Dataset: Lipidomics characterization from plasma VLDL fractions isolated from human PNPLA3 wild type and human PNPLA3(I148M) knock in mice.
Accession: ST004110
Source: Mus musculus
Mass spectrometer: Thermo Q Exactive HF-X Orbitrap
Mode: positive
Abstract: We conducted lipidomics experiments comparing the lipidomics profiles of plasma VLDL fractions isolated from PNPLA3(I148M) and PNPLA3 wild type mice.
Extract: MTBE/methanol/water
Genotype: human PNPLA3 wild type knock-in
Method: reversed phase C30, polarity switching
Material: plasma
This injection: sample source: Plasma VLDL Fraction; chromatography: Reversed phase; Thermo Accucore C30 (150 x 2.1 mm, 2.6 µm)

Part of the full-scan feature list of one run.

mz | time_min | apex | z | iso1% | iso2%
772.5854 | 13.90 | 1.2e6 | 1 | 43 | 17
834.6013 | 14.12 | 1.2e7 | 1 | 52 | 15
734.5699 | 14.18 | 3.2e6 | 1 | 45 | 12
760.5855 | 14.27 | 3.6e7 | 1 | 44 | 12
1027.9129 | 14.43 | 7.1e6 | - | - | -
665.5991 | 14.43 | 2.9e6 | - | - | -
1029.9324 | 14.45 | 3.8e6 | - | - | -
245.9629 | 14.45 | 1.7e6 | - | - | -
966.8683 | 14.45 | 1.3e6 | 1 | 42 | -
246.2137 | 14.45 | 1.2e6 | - | - | -
1022.8350 | 14.46 | 2.5e6 | - | - | -
1003.8414 | 14.48 | 2.7e6 | 1 | 79 | -
666.6031 | 14.48 | 1.4e6 | - | - | -
1043.9429 | 14.49 | 4.0e6 | 1 | 61 | 27
1072.9427 | 14.51 | 9.4e6 | 1 | 38 | 12
1000.9018 | 14.51 | 8.0e6 | 1 | 67 | -
1028.9224 | 14.51 | 6.8e6 | - | - | -
965.8639 | 14.51 | 1.8e6 | - | - | -
1023.8358 | 14.51 | 1.2e6 | 1 | 50 | -
1053.9266 | 14.51 | 1.2e6 | 1 | 63 | -
983.8757 | 14.52 | 1.8e8 | 1 | 69 | 35
1005.8571 | 14.52 | 7.1e7 | 1 | 66 | 24
963.9069 | 14.52 | 3.8e7 | 1 | 64 | 23
810.6010 | 14.52 | 3.4e7 | 1 | 51 | 14
981.8603 | 14.52 | 3.9e6 | 1 | 72 | -
1021.8309 | 14.52 | 3.8e6 | - | - | -
1068.9434 | 14.52 | 3.7e6 | 1 | 60 | 27
1158.0122 | 14.52 | 2.8e6 | - | - | -
1067.9444 | 14.52 | 2.4e6 | - | - | -
998.8870 | 14.52 | 1.3e6 | 1 | 76 | -
1030.9377 | 14.52 | 1.2e6 | 1 | 25 | -
1096.9707 | 14.52 | 1.2e6 | - | - | -
1042.9293 | 14.53 | 3.4e6 | - | - | -
245.9710 | 14.53 | 1.3e6 | 2 | 34 | -
1071.9392 | 14.55 | 1.2e7 | - | - | -
1051.9708 | 14.55 | 1.4e6 | 1 | 69 | -
983.7560 | 14.55 | 1.2e6 | - | - | -
1159.0162 | 14.56 | 2.3e6 | - | - | -
1041.9292 | 14.56 | 2.2e6 | - | - | -
1008.9489 | 14.56 | 1.3e6 | - | - | -
